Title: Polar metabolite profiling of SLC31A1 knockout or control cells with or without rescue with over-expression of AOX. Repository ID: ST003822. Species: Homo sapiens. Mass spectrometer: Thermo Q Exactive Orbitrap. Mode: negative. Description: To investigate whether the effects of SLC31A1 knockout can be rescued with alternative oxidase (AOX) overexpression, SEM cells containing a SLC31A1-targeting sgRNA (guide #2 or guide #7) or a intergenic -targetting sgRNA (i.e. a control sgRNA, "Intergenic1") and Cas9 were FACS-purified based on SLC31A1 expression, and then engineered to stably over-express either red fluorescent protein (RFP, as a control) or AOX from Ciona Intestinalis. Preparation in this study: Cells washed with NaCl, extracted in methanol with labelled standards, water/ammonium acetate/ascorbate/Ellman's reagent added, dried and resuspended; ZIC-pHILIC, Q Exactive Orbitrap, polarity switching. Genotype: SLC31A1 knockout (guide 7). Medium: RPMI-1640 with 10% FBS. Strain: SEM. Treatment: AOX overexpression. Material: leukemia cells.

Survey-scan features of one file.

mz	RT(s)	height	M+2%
108.995	193	1.7e5	-
228.051	193	1.4e5	-
426.878	194	7.8e5	-
382.006	194	1.8e5	-
122.995	194	7.0e5	-
114.968	194	6.6e5	-
291.950	194	3.6e5	-
431.934	194	2.9e5	-
141.955	194	2.9e5	-
179.057	194	2.6e5	-
427.173	195	2.5e5	-
145.014	196	3.5e5	-
199.976	196	2.3e5	-
293.968	197	1.4e6	-
152.983	197	5.7e5	-
211.073	197	5.6e5	-
383.951	197	5.4e5	-
520.963	198	4.3e5	-
234.985	198	1.9e5	-
185.961	199	1.1e6	-
138.989	199	7.6e5	-
139.964	199	6.0e5	-
290.957	199	3.6e5	-
395.174	200	1.0e6	-
339.085	200	7.0e5	-
394.741	200	6.1e5	-
257.864	200	4.1e5	-
619.962	200	3.0e5	-
170.958	200	1.5e6	-
258.093	200	1.4e6	-
73.029	200	1.1e6	-
138.002	200	1.1e6	-
120.009	200	6.1e5	-
302.967	202	7.2e5	-
151.994	202	6.8e5	-
823.917	203	1.6e6	-
87.996	204	7.1e5	-
275.013	204	7.1e5	-
108.004	204	6.3e5	-
181.992	204	6.2e5	-
136.004	204	5.9e5	-
154.995	206	1.4e6	-
618.959	206	1.3e6	-
200.013	206	8.3e5	-
229.999	206	6.0e5	-
258.027	207	8.2e5	-
302.015	207	4.7e5	-
303.957	209	4.5e5	-
122.994	209	8.8e5	-
416.947	209	8.8e5	-
167.989	209	8.3e5	-
178.987	209	6.6e5	-
153.988	210	1.5e6	-
268.046	210	8.4e5	-
178.988	210	6.2e5	-
350.953	210	6.2e5	-
206.990	212	9.4e5	-
395.180	213	1.7e6	-
87.996	213	1.2e6	-
228.997	213	8.1e5	-
275.013	215	6.3e5	-
197.977	216	1.5e6	-
339.962	216	1.4e6	-
306.957	217	1.6e6	-
198.014	218	1.4e6	-
168.046	218	1.4e6	-
189.979	218	1.4e6	-
255.063	218	9.4e5	-
151.994	218	7.6e5	-
176.984	219	1.1e6	-
824.912	219	1.0e6	-
228.008	219	1.0e6	-
201.997	219	9.2e5	-
286.971	221	1.2e6	-
87.996	221	1.2e6	-
263.974	221	9.5e5	-
306.843	222	1.2e6	-
194.011	222	1.1e6	-
394.748	223	1.4e6	-
307.015	225	1.5e6	-
234.970	225	1.5e6	-
212.018	225	1.4e6	-
259.963	225	1.4e6	-
175.982	226	1.3e6	-
78.906	226	1.1e6	-
228.008	228	1.5e6	-
310.977	228	9.5e5	-
198.014	229	1.0e6	-
138.943	231	9.4e5	-
243.985	232	1.7e6	-
234.985	232	1.4e6	-
88.107	232	1.3e6	-
350.953	232	1.0e6	-
275.013	232	8.1e5	-
243.989	233	1.1e6	-
307.128	235	1.0e6	-
302.015	236	1.1e6	-
176.984	237	1.5e6	-
242.005	237	1.4e6	-
382.966	238	1.3e6	-
310.978	238	1.1e6	-
155.967	240	1.7e6	-
228.997	241	1.4e6	-
139.029	241	1.2e6	-
197.007	243	1.3e6	-
273.962	244	8.6e5	-
175.982	244	1.5e6	-
199.991	244	7.7e5	-
255.234	245	5.8e5	-
305.979	246	1.4e6	-
139.029	247	1.3e6	-
206.990	248	1.4e6	-
306.842	248	1.2e6	-
275.013	251	1.1e6	-
173.007	253	1.5e6	-
618.958	253	9.2e5	-
259.949	254	9.1e5	-
181.992	257	1.6e6	-
175.025	257	1.4e6	-
310.978	259	1.6e6	-
302.015	259	1.4e6	-
76.748	259	1.0e6	-
422.998	260	1.7e6	-
305.979	260	1.5e6	-
228.997	262	1.5e6	-
246.986	262	1.2e6	-
286.971	262	1.2e6	-
206.990	263	1.3e6	-
200.984	265	1.5e6	-
258.873	268	1.2e6	-
242.005	268	1.1e6	-
273.984	269	1.5e6	-
260.013	270	1.1e6	-
156.001	271	1.4e6	-
167.988	271	9.4e5	-
197.006	272	1.4e6	-
307.129	275	1.5e6	-
306.834	275	1.1e6	-
138.943	276	1.1e6	-
207.983	278	1.5e6	-
310.977	278	1.4e6	-
244.008	278	7.1e5	-
246.986	279	8.2e5	-
140.990	279	1.6e6	-
198.986	281	1.4e6	-
286.971	281	9.9e5	-
229.962	282	1.5e6	-
307.033	282	1.0e6	-
173.026	282	1.6e6	-
307.127	282	1.3e6	-
303.958	283	9.7e5	-
228.998	285	1.4e6	-
153.946	287	1.4e6	-
246.985	288	1.5e6	-
170.992	291	1.6e6	-
78.906	291	1.5e6	-
88.107	293	1.6e6	-
310.978	294	1.6e6	-
307.128	296	1.6e6	-
154.048	296	1.4e6	-
138.943	299	1.2e6	-
76.748	300	1.5e6	-
306.939	301	1.1e6	-
259.949	301	8.9e5	-
303.958	304	1.0e6	-
176.984	304	1.7e6	-
246.985	304	1.3e6	-
310.978	304	1.1e6	-
307.129	306	1.5e6	-
302.015	306	1.0e6	-
257.880	310	1.6e6	-
257.864	311	1.6e6	-
292.965	312	8.4e5	-
259.949	313	9.1e5	-
156.996	315	1.5e6	-
206.990	315	1.5e6	-
302.015	315	6.8e5	-
140.990	316	1.4e6	-
176.984	316	1.4e6	-
246.986	316	1.0e6	-
258.027	319	1.5e6	-
87.997	319	1.6e6	-
246.023	321	1.2e6	-
416.947	321	8.0e5	-
151.052	321	7.1e5	-
135.057	324	1.7e6	-
222.982	324	8.5e5	-
394.881	326	9.7e5	-
159.030	327	1.2e6	-
261.062	327	7.2e5	-
194.011	327	5.7e5	-
122.025	328	8.9e5	-
338.958	328	8.4e5	-
618.959	328	7.3e5	-
151.994	328	5.9e5	-
230.009	328	5.7e5	-
189.980	328	5.5e5	-
242.005	328	4.1e5	-
256.046	329	4.1e5	-
200.984	329	6.2e5	-
228.997	329	4.5e5	-
395.914	331	8.9e5	-
179.996	331	8.0e5	-
168.046	331	6.0e5	-
307.128	331	5.2e5	-
258.019	332	1.1e6	-
201.002	332	7.9e5	-
234.970	332	6.2e5	-
235.978	332	5.1e5	-
139.030	332	4.7e5	-
812.925	334	8.0e5	-
259.949	335	2.9e5	-
261.011	335	1.9e5	-
200.013	335	7.1e5	-
76.748	335	4.0e5	-
260.013	337	3.8e5	-
277.991	337	1.6e6	-
87.997	337	1.1e6	-
175.486	337	9.4e5	-
184.023	337	7.6e5	-
189.992	338	6.8e5	-
141.020	340	1.4e6	-
145.014	340	1.4e6	-
150.002	340	8.0e5	-
274.000	340	6.6e5	-
153.946	340	5.4e5	-
259.970	341	1.3e6	-
152.984	341	1.0e6	-
395.995	341	1.0e6	-
78.906	341	5.5e5	-
307.129	341	5.4e5	-
200.984	341	5.4e5	-
85.030	343	9.4e5	-
258.026	343	7.5e5	-
215.988	343	6.4e5	-
189.979	343	6.0e5	-
244.007	343	2.9e5	-
257.937	344	6.7e5	-
399.969	344	4.1e5	-
260.014	344	3.6e5	-
175.486	344	6.9e5	-
188.984	344	5.1e5	-
394.881	345	1.0e6	-
202.987	346	9.1e5	-
270.042	346	5.7e5	-
395.927	347	6.7e5	-
306.842	347	3.3e5	-
394.752	347	1.6e6	-
257.868	347	1.5e6	-
306.967	347	1.4e6	-
71.014	347	7.7e5	-
277.009	347	4.8e5	-
153.946	347	4.8e5	-
391.034	348	4.9e5	-
128.035	349	9.4e5	-
235.978	349	4.2e5	-
395.168	350	1.2e6	-
594.980	350	6.6e5	-
76.748	350	3.7e5	-
289.038	351	7.5e5	-
587.995	351	3.3e5	-
394.759	352	1.5e6	-
88.107	352	4.8e5	-
228.008	352	4.3e5	-
102.020	353	1.1e6	-
123.009	353	4.1e5	-
302.015	353	2.0e5	-
394.883	354	6.9e5	-
286.920	354	4.3e5	-
154.048	354	3.8e5	-
87.997	356	6.7e5	-
618.960	356	3.3e5	-
88.106	356	3.1e5	-
258.097	357	4.1e5	-
399.962	357	2.4e5	-
153.992	357	1.6e6	-
152.985	357	8.8e5	-
255.233	357	7.3e5	-
257.870	357	7.0e5	-
395.185	357	6.7e5	-
246.023	357	6.4e5	-
395.942	357	5.8e5	-
108.003	357	5.3e5	-
203.083	357	4.7e5	-
127.004	357	3.3e5	-
372.958	357	2.2e5	-
257.996	359	1.5e6	-
154.985	359	1.4e6	-
222.982	359	5.8e5	-
141.020	359	5.3e5	-
135.030	359	5.3e5	-
335.017	359	4.0e5	-
156.996	359	3.9e5	-
134.007	359	3.7e5	-
248.974	359	3.3e5	-
415.011	359	3.2e5	-
369.004	359	2.7e5	-
395.052	360	7.2e5	-
396.909	360	3.6e5	-
395.757	360	2.4e5	-
106.996	360	9.9e5	-
154.996	360	7.6e5	-
458.909	360	5.0e5	-
156.001	360	4.5e5	-
153.945	360	3.3e5	-
154.047	360	2.7e5	-
586.993	362	1.2e6	-
228.951	362	4.5e5	-
409.045	362	4.5e5	-
429.937	362	3.5e5	-
289.038	362	3.0e5	-
259.970	362	2.5e5	-
241.974	363	1.6e5	-
217.021	365	4.9e5	-
121.051	365	3.8e5	-
143.108	365	2.7e5	-
255.063	365	2.5e5	-
202.987	365	2.2e5	-
365.999	366	1.8e5	-
152.985	366	6.0e5	-
822.914	366	5.0e5	-
379.979	366	4.6e5	-
123.986	366	2.9e5	-
378.970	366	1.9e5	-
338.959	367	5.8e5	-
380.987	368	1.2e6	-
292.965	368	7.9e5	-
126.968	368	5.6e5	-
395.049	368	4.8e5	-
182.010	368	3.2e5	-
587.996	368	3.1e5	-
248.974	368	2.8e5	-
283.264	368	2.4e5	-
588.991	368	2.2e5	-
234.034	368	2.1e5	-
76.748	368	1.8e5	-
138.968	368	1.7e5	-
258.977	369	6.6e5	-
274.000	371	3.1e5	-
139.005	371	2.4e5	-
87.997	372	6.5e5	-
307.003	372	5.6e5	-
394.880	372	5.3e5	-
760.971	372	3.9e5	-
391.034	372	3.6e5	-
225.997	372	2.3e5	-
396.177	372	2.2e5	-
394.762	373	8.2e5	-
306.967	374	6.8e5	-
257.874	374	5.5e5	-
201.021	374	2.8e5	-
141.020	374	2.5e5	-
258.025	374	1.8e5	-
154.985	375	1.1e6	-
157.124	375	4.8e5	-
123.057	375	4.6e5	-
164.018	375	3.7e5	-
813.927	375	3.5e5	-
156.001	375	3.0e5	-
369.004	375	2.9e5	-
307.129	375	2.5e5	-
153.992	377	1.3e6	-
167.988	377	4.2e5	-
182.995	377	3.2e5	-
136.041	377	3.0e5	-
98.994	377	2.1e5	-
76.748	377	2.0e5	-
153.993	378	1.3e6	-
90.028	378	9.8e5	-
307.003	378	7.2e5	-
258.097	378	3.3e5	-
143.108	378	2.5e5	-
78.906	378	1.9e5	-
395.000	380	1.6e6	-
98.743	380	1.3e6	-
106.996	380	7.6e5	-
395.995	380	7.1e5	-
204.979	380	6.0e5	-
277.997	380	3.9e5	-
153.946	380	3.2e5	-
117.019	380	2.9e5	-
257.996	381	1.5e6	-
108.004	381	4.4e5	-
134.007	381	4.1e5	-
123.986	381	2.4e5	-
394.882	382	7.3e5	-
258.018	382	3.1e5	-
99.009	382	1.4e6	-
153.992	382	1.2e6	-
395.169	382	1.0e6	-
795.942	382	4.3e5	-
214.987	382	3.2e5	-
94.981	382	1.7e5	-
258.010	384	6.7e5	-
258.004	384	4.9e5	-
258.094	384	4.0e5	-
105.019	384	3.9e5	-
394.745	385	4.9e5	-
307.023	385	4.5e5	-
307.015	385	3.5e5	-
